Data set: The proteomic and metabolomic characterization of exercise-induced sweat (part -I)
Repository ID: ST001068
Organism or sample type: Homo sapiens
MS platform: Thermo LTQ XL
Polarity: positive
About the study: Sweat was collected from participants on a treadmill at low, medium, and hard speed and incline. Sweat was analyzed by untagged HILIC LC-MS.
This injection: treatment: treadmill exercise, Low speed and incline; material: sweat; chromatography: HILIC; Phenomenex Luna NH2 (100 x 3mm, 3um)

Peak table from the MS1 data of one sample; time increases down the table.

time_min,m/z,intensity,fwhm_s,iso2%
7.44,246.157,1.2e5,1,-
7.58,90.091,1.0e5,1,-
7.61,86.096,1.2e5,1,-
7.68,139.119,1.2e5,1,-
7.72,60.081,8.1e4,2,-
7.81,72.081,1.2e5,2,-
8.47,72.081,1.2e5,1,-
8.58,73.076,1.2e5,1,-
8.97,90.091,1.1e5,1,-
9.04,90.091,1.1e5,1,-
9.24,73.076,1.1e5,2,-
9.71,124.087,1.1e5,2,-
10.32,73.076,1.2e5,2,-
10.41,73.076,1.2e5,1,-
12.65,83.060,1.2e5,1,-
12.80,102.127,1.2e5,2,-
12.82,70.065,1.2e5,2,-
12.90,83.060,1.1e5,1,-
12.91,102.127,1.2e5,1,-
13.11,73.076,1.2e5,1,-
13.18,70.065,1.2e5,2,-
13.40,86.096,1.1e5,2,-
13.51,90.091,1.2e5,3,-
13.51,70.065,1.0e5,2,-
13.59,90.091,1.2e5,4,-
13.65,61.039,1.0e5,2,-
13.66,86.096,1.1e5,2,-
13.68,73.076,1.2e5,2,-
13.83,86.096,1.1e5,1,-
13.98,61.039,8.0e4,2,-
14.02,61.039,9.4e4,1,-
14.03,105.042,8.6e4,1,-
14.05,70.065,1.2e5,3,-
14.13,75.100,1.2e5,6,-
14.14,90.091,8.9e4,1,-
14.16,86.096,1.2e5,4,-
14.23,73.076,1.1e5,2,-
14.29,86.096,1.1e5,5,-
14.29,75.100,1.2e5,2,-
14.31,61.039,1.2e5,3,-
14.37,75.100,1.1e5,12,-
14.40,61.039,8.7e4,1,-
14.45,87.091,1.2e5,2,-
14.47,86.096,1.2e5,6,-
14.50,90.091,7.9e4,2,-
14.52,61.039,9.9e4,4,-
14.52,73.076,1.0e5,4,-
14.56,186.883,1.2e5,1,-
14.56,75.100,1.1e5,2,-
14.59,86.096,1.2e5,4,-
14.67,86.096,1.1e5,2,-
14.69,70.065,9.8e4,1,-
14.70,75.099,1.2e5,1,-
14.71,195.123,1.0e5,3,-
14.72,139.119,1.0e5,1,-
14.78,116.070,1.2e5,3,-
14.79,186.900,1.1e5,2,-
14.80,61.039,1.1e5,2,-
14.81,217.105,9.1e4,2,-
14.88,83.060,1.2e5,1,-
15.00,61.039,9.8e4,4,-
15.02,195.123,1.0e5,6,-
15.05,139.119,1.1e5,1,-
15.08,61.039,9.9e4,5,-
15.08,139.119,1.2e5,2,-
15.08,86.096,1.2e5,4,-
15.16,86.096,1.2e5,3,-
15.18,75.100,7.9e4,2,-
15.18,195.123,1.2e5,4,-
15.20,83.060,1.2e5,2,-
15.29,195.122,1.0e5,3,-
15.34,86.096,1.2e5,4,-
15.43,61.039,1.0e5,1,-
15.48,70.065,1.1e5,3,-
15.51,75.100,1.2e5,1,-
15.51,73.076,1.2e5,3,-
15.55,61.039,1.2e5,3,-
15.58,83.060,9.5e4,1,-
15.61,217.104,9.2e4,3,-
15.62,139.119,9.5e4,2,-
15.73,83.060,1.2e5,2,-
15.74,86.096,1.2e5,4,-
15.79,73.076,9.5e4,3,-
15.80,83.060,1.2e5,3,-
15.82,86.096,1.1e5,3,-
15.87,86.096,9.9e4,2,-
15.93,86.096,1.1e5,11,-
16.01,75.100,8.6e4,1,-
16.07,139.118,8.9e4,1,-
16.08,74.060,1.2e5,5,-
16.08,73.076,8.2e4,1,-
16.11,124.086,1.2e5,3,-
16.17,86.096,1.0e5,4,-
16.18,61.039,1.1e5,2,-
16.18,73.076,8.7e4,1,-
16.19,186.893,1.2e5,1,-
16.20,116.070,1.1e5,1,-
16.24,139.118,9.5e4,1,-
16.26,83.060,8.7e4,2,-
16.27,217.106,1.2e5,2,-
16.28,86.096,1.2e5,4,-
16.29,139.118,1.2e5,1,-
16.37,83.060,8.2e4,1,-
16.44,83.060,9.6e4,1,-
16.46,74.060,1.1e5,9,-
16.46,73.075,7.7e4,1,-
16.47,86.096,1.0e5,3,-
16.57,83.060,1.2e5,2,-
16.57,195.122,8.4e4,2,-
16.60,74.060,1.1e5,3,-
16.63,83.060,1.1e5,2,-
16.64,124.087,1.2e5,4,-
16.72,72.081,1.0e5,2,-
16.76,74.060,9.9e4,6,-
16.79,124.086,1.1e5,2,-
16.80,186.872,1.2e5,2,-
16.81,83.060,9.0e4,2,-
16.82,116.070,1.0e5,1,-
16.83,74.060,9.5e4,3,-
16.84,86.096,1.0e5,3,-
16.89,74.060,1.2e5,1,-
16.89,87.092,1.2e5,1,-
16.90,73.076,1.0e5,1,-
16.94,83.060,1.0e5,4,-
17.01,86.096,1.2e5,5,-
17.08,86.096,1.0e5,3,-
17.20,74.060,1.1e5,1,-
17.22,86.096,1.0e5,3,-
17.23,186.901,8.0e4,2,-
17.25,74.060,1.1e5,1,-
17.26,124.087,1.1e5,6,-
17.27,186.863,1.1e5,1,-
17.27,87.092,9.4e4,2,-
17.27,86.096,1.0e5,5,-
17.32,74.060,9.1e4,2,-
17.34,87.091,8.1e4,1,-
17.38,87.091,1.0e5,2,-
17.39,139.118,8.1e4,1,-
17.45,87.091,1.0e5,3,-
17.45,86.096,9.4e4,1,-
17.50,72.081,7.7e4,1,-
17.53,74.060,1.1e5,1,-
17.56,83.060,9.3e4,2,-
17.57,86.096,1.1e5,3,-
17.58,124.087,1.1e5,4,-
17.59,87.092,1.1e5,3,-
17.60,115.086,7.5e4,2,-
17.66,90.055,1.2e5,6,-
17.67,74.060,1.2e5,11,-
17.74,87.091,1.2e5,6,-
17.76,116.070,1.2e5,8,-
17.83,74.060,1.1e5,2,-
17.83,87.091,9.7e4,3,-
17.87,186.844,1.0e5,3,-
17.90,124.087,1.0e5,2,-
17.91,116.070,1.2e5,3,-
17.92,74.060,1.1e5,4,-
17.94,86.096,1.2e5,2,-
17.97,124.086,8.5e4,1,-
17.99,73.076,1.1e5,2,-
18.00,87.092,1.1e5,3,-
18.05,124.087,1.2e5,2,-
18.06,90.055,1.2e5,6,-
18.15,116.070,1.0e5,2,-
18.19,87.091,1.2e5,1,-
18.19,217.104,9.7e4,1,-
18.25,139.118,1.1e5,3,-
18.25,115.087,8.0e4,2,-
18.29,86.096,1.1e5,1,-
18.31,116.070,9.5e4,1,-
18.34,74.060,1.2e5,6,-
18.38,87.092,1.2e5,6,-
18.38,186.872,1.0e5,1,-
18.47,70.065,1.1e5,2,-
18.47,73.076,9.0e4,4,-
18.51,86.096,1.2e5,1,-
18.52,83.060,8.9e4,2,-
18.57,87.092,1.1e5,1,-
18.58,139.118,8.8e4,1,-
18.58,86.096,8.5e4,2,-
18.58,73.076,1.0e5,2,-
18.60,90.055,1.2e5,4,-
18.65,116.070,1.2e5,8,-
18.65,87.091,1.1e5,4,-
18.69,87.092,1.1e5,4,-
18.72,90.055,1.1e5,7,-
18.72,86.096,1.2e5,2,-
18.79,72.080,7.7e4,2,-
18.80,74.060,1.2e5,9,-
18.82,87.092,1.0e5,3,-
18.84,124.087,1.2e5,3,-
18.85,86.096,9.0e4,2,-
18.85,73.076,8.8e4,1,-
18.88,83.060,9.5e4,1,-
18.94,87.091,1.0e5,2,-
18.98,74.060,1.2e5,7,-
18.99,87.092,1.1e5,3,-
19.04,116.070,1.1e5,7,-
19.08,87.091,1.1e5,2,-
19.12,124.087,1.0e5,2,-
19.13,116.070,1.1e5,4,-
19.17,90.055,1.2e5,3,-
19.26,90.055,1.1e5,3,-
19.28,75.100,1.0e5,1,-
19.31,115.086,9.2e4,1,-
19.34,86.096,1.1e5,6,-
19.37,70.065,7.8e4,2,-
19.37,74.060,1.1e5,6,-
19.39,186.867,1.2e5,1,-
19.42,86.096,9.1e4,1,-
19.43,73.076,8.2e4,1,-
19.44,116.070,1.2e5,5,-
19.48,86.096,1.1e5,3,-
19.60,74.060,1.1e5,11,-
19.60,90.055,1.1e5,5,-
19.66,74.060,1.0e5,1,-
19.67,86.096,1.2e5,2,-
19.68,116.070,1.2e5,2,-
19.68,73.076,8.6e4,1,-
19.74,124.086,1.0e5,2,-
19.74,90.055,1.2e5,9,-
19.76,86.096,8.8e4,1,-
19.87,74.060,1.2e5,1,-
19.93,90.055,1.2e5,5,-
19.99,124.087,1.2e5,1,-
20.01,73.076,9.6e4,3,-
20.04,86.096,1.1e5,3,-
20.09,86.096,1.1e5,3,-
20.13,72.080,1.0e5,1,-
20.16,74.060,1.2e5,11,-
20.21,90.055,1.1e5,3,-
20.24,86.096,1.0e5,1,-
20.26,124.086,1.0e5,2,-
20.29,90.055,9.6e4,5,-
20.33,86.096,1.0e5,2,-
20.34,124.087,1.0e5,2,-
20.37,90.055,1.0e5,3,-
20.39,74.060,1.2e5,5,-
20.41,87.091,1.2e5,2,-
20.46,86.096,9.2e4,2,-
20.47,186.879,1.1e5,2,-
20.48,90.055,1.1e5,4,-
20.49,116.070,1.2e5,3,-
20.52,73.076,7.7e4,2,-
20.54,116.070,1.1e5,1,-
20.55,87.091,1.2e5,8,-
20.58,124.087,1.1e5,5,-
20.60,116.070,1.0e5,1,-
20.62,74.060,9.9e4,4,-
20.62,90.055,1.2e5,10,-
20.65,87.091,1.0e5,1,-
20.66,86.096,1.1e5,8,-
20.67,74.060,1.1e5,3,-
20.70,87.091,1.0e5,2,-
20.70,75.099,8.7e4,2,-
20.73,74.060,1.2e5,3,-
20.73,90.055,1.1e5,4,-
20.76,74.060,1.2e5,4,-
20.85,90.055,1.2e5,7,-
20.86,124.086,1.0e5,2,-
20.91,124.087,7.3e4,1,-
21.01,186.856,1.1e5,2,-
21.03,90.055,1.2e5,3,-
21.09,87.091,1.2e5,7,-
21.09,74.060,9.2e4,2,-
21.12,186.861,1.1e5,1,-
21.14,75.099,9.0e4,1,-
21.19,86.096,1.0e5,5,-
21.23,74.060,1.1e5,6,-
21.27,195.122,1.2e5,1,-
21.28,90.055,1.0e5,6,-
21.34,74.060,1.0e5,2,-
21.35,86.096,7.7e4,5,-
21.35,90.055,1.1e5,4,-
21.38,186.901,9.8e4,1,-
21.38,74.060,1.2e5,5,-
21.39,124.087,1.1e5,2,-
21.45,86.096,1.1e5,1,-
21.45,87.091,1.0e5,5,-
21.47,124.087,9.6e4,3,-
